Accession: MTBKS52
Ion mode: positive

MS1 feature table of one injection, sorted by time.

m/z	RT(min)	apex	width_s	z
270.607	15.09	2.0e1	5	-
536.202	15.09	1.8e1	4	-
692.689	15.09	1.5e1	5	-
101.966	15.09	1.5e1	11	-
506.266	15.09	5.7e1	12	-
271.104	15.09	3.8e1	9	-
540.554	15.09	3.1e1	3	-
142.994	15.09	3.1e1	12	-
114.017	15.09	2.7e1	16	-
682.149	15.09	2.1e1	9	-
144.983	15.10	4.5e1	4	-
101.009	15.10	3.9e1	5	-
550.530	15.10	3.7e1	6	-
618.602	15.10	2.5e1	8	-
536.192	15.10	2.3e1	10	-
624.655	15.10	2.0e1	4	-
644.621	15.10	1.6e1	5	-
1025.498	15.10	1.5e1	4	-
478.438	15.10	1.2e1	4	-
314.285	15.11	5.7e1	6	-
101.510	15.11	4.2e1	11	-
594.600	15.11	3.8e1	4	-
433.244	15.11	3.3e1	7	-
102.130	15.11	1.9e1	12	-
538.548	15.12	3.7e1	6	-
510.498	15.12	3.5e1	4	-
534.513	15.12	3.3e1	6	-
574.530	15.12	2.8e1	9	-
650.651	15.12	2.5e1	3	-
586.528	15.12	1.9e1	6	-
542.219	15.13	3.8e1	4	-
522.508	15.13	3.6e1	10	-
578.572	15.13	3.5e1	7	-
632.619	15.13	2.5e1	8	-
577.549	15.13	2.3e1	4	-
102.509	15.13	1.9e1	14	-
468.280	15.13	1.9e1	7	-
965.546	15.14	2.5e1	6	-
537.203	15.14	2.5e1	9	-
527.246	15.14	1.8e1	8	-
542.553	15.14	1.6e1	3	-
185.994	15.14	1.3e1	3	-
642.117	15.14	1.3e1	4	-
566.572	15.15	5.2e1	5	-
115.968	15.15	5.2e1	44	-
144.987	15.15	4.8e1	9	-
483.273	15.15	3.4e1	3	-
110.018	15.15	2.7e1	4	-
990.529	15.15	2.3e1	4	-
290.614	15.15	1.8e1	7	-
156.997	15.15	1.7e1	10	-
507.476	15.15	1.6e1	5	-
167.991	15.15	1.3e1	15	-
112.088	15.15	1.2e1	5	-
508.282	15.15	4.5e1	11	-
608.610	15.15	4.4e1	7	-
271.100	15.15	3.1e1	4	-
549.518	15.15	2.6e1	4	-
600.548	15.15	1.8e1	5	-
286.909	15.15	1.8e1	7	-
284.919	15.16	4.0e1	18	-
548.534	15.16	3.1e1	4	-
620.620	15.16	3.0e1	8	-
117.962	15.16	2.3e1	5	-
509.491	15.16	2.0e1	5	-
617.585	15.16	1.5e1	3	-
485.297	15.17	4.8e1	4	-
564.561	15.17	3.7e1	8	-
687.143	15.17	3.4e1	6	-
607.604	15.17	2.3e1	10	-
1025.476	15.17	1.8e1	3	-
628.583	15.17	1.7e1	3	-
595.593	15.17	1.6e1	3	-
567.575	15.17	1.6e1	5	-
561.527	15.17	1.6e1	7	-
182.189	15.17	1.3e1	5	-
448.259	15.18	5.5e1	11	-
506.472	15.18	2.1e1	15	-
100.961	15.18	1.8e1	8	-
270.602	15.18	1.6e1	6	-
678.682	15.18	1.5e1	4	-
510.508	15.19	3.7e1	9	-
142.994	15.19	3.6e1	3	-
636.646	15.19	2.9e1	6	-
468.455	15.19	2.0e1	3	-
544.200	15.19	1.6e1	7	-
145.960	15.20	4.4e1	19	-
594.599	15.20	4.2e1	4	-
580.219	15.20	3.6e1	18	-
524.530	15.20	3.6e1	10	-
664.670	15.20	2.0e1	4	-
589.553	15.20	1.9e1	6	-
538.192	15.20	1.5e1	4	-
466.277	15.20	5.7e1	4	-
522.513	15.20	4.0e1	7	-
606.592	15.20	3.1e1	4	-
581.202	15.20	1.7e1	5	-
103.960	15.20	1.7e1	13	-
239.243	15.20	1.4e1	4	-
508.275	15.21	4.9e1	18	-
101.011	15.21	4.1e1	37	-
562.547	15.21	3.5e1	12	-
560.535	15.21	2.7e1	6	-
638.676	15.21	2.4e1	4	-
574.533	15.21	2.3e1	4	-
551.549	15.21	2.3e1	6	-
598.519	15.21	2.0e1	5	-
113.519	15.21	1.5e1	8	-
538.539	15.22	4.2e1	7	-
573.529	15.22	1.7e1	8	-
690.707	15.22	1.4e1	3	-
314.279	15.23	5.3e1	5	-
223.997	15.23	4.1e1	4	-
560.520	15.23	2.9e1	5	-
641.132	15.23	2.7e1	13	-
470.469	15.23	1.5e1	4	-
165.994	15.24	3.4e1	26	-
542.213	15.24	3.2e1	12	-
308.304	15.24	1.9e1	5	-
687.134	15.25	2.2e1	8	-
537.197	15.25	2.1e1	5	-
715.198	15.25	1.7e1	3	-
245.887	15.26	4.5e1	6	-
138.981	15.26	3.9e1	11	-
110.021	15.26	2.4e1	19	-
621.611	15.26	2.3e1	5	-
581.597	15.26	2.1e1	4	-
647.645	15.26	1.5e1	5	-
183.968	15.26	1.4e1	4	-
578.572	15.26	4.6e1	5	-
594.608	15.26	4.2e1	3	-
574.542	15.26	3.3e1	9	-
182.195	15.26	1.4e1	7	-
393.214	15.27	5.1e1	5	-
639.126	15.27	3.5e1	7	-
576.560	15.27	3.4e1	5	-
658.627	15.27	2.3e1	4	-
352.188	15.27	1.7e1	5	-
536.529	15.28	4.3e1	9	-
284.915	15.28	3.4e1	6	-
591.270	15.28	2.9e1	3	-
624.623	15.28	2.8e1	3	-
532.481	15.28	2.6e1	7	-
578.217	15.28	2.6e1	4	-
509.293	15.28	1.9e1	4	-
313.915	15.28	1.9e1	5	-
101.968	15.28	1.8e1	5	-
555.564	15.28	1.8e1	5	-
582.223	15.29	4.6e1	7	-
548.528	15.29	4.5e1	13	-
646.623	15.29	3.4e1	8	-
590.561	15.29	3.4e1	7	-
449.273	15.29	2.8e1	3	-
338.346	15.29	2.7e1	6	-
546.498	15.29	2.6e1	4	-
156.990	15.29	2.3e1	5	-
531.270	15.29	2.2e1	5	-
113.966	15.29	2.2e1	6	-
682.656	15.29	1.2e1	3	-
485.297	15.30	5.7e1	7	-
543.206	15.30	3.7e1	8	-
337.280	15.30	2.3e1	2	-
692.708	15.30	1.3e1	2	-
144.985	15.31	5.6e1	11	-
314.283	15.31	5.2e1	19	-
540.547	15.31	4.7e1	5	-
145.960	15.31	4.6e1	8	-
604.576	15.31	3.4e1	4	-
537.529	15.31	2.8e1	9	-
102.128	15.31	1.9e1	7	-
470.490	15.31	1.3e1	5	-
371.107	15.31	5.6e1	3	-
506.261	15.31	5.1e1	6	-
552.551	15.31	4.2e1	7	-
606.600	15.31	3.6e1	3	-
636.645	15.31	3.2e1	8	-
146.984	15.31	2.8e1	9	-
581.585	15.31	2.1e1	4	-
549.518	15.31	1.9e1	7	-
609.610	15.32	2.2e1	6	-
539.539	15.32	2.2e1	3	-
624.245	15.32	1.4e1	3	-
511.506	15.32	1.3e1	4	-
102.511	15.32	1.3e1	4	-
580.593	15.33	4.7e1	5	-
602.568	15.33	2.5e1	5	-
715.202	15.33	1.8e1	5	-
483.278	15.33	1.7e1	5	-
620.612	15.34	4.4e1	12	-
562.532	15.34	4.3e1	7	-
560.529	15.34	2.6e1	3	-
676.656	15.34	2.6e1	5	-
583.604	15.34	2.0e1	3	-
102.091	15.34	1.7e1	7	-
113.514	15.34	1.3e1	3	-
522.504	15.35	4.9e1	15	-
546.506	15.35	2.7e1	5	1
605.587	15.35	1.7e1	6	-
617.575	15.35	1.7e1	4	-
492.463	15.35	1.7e1	3	-
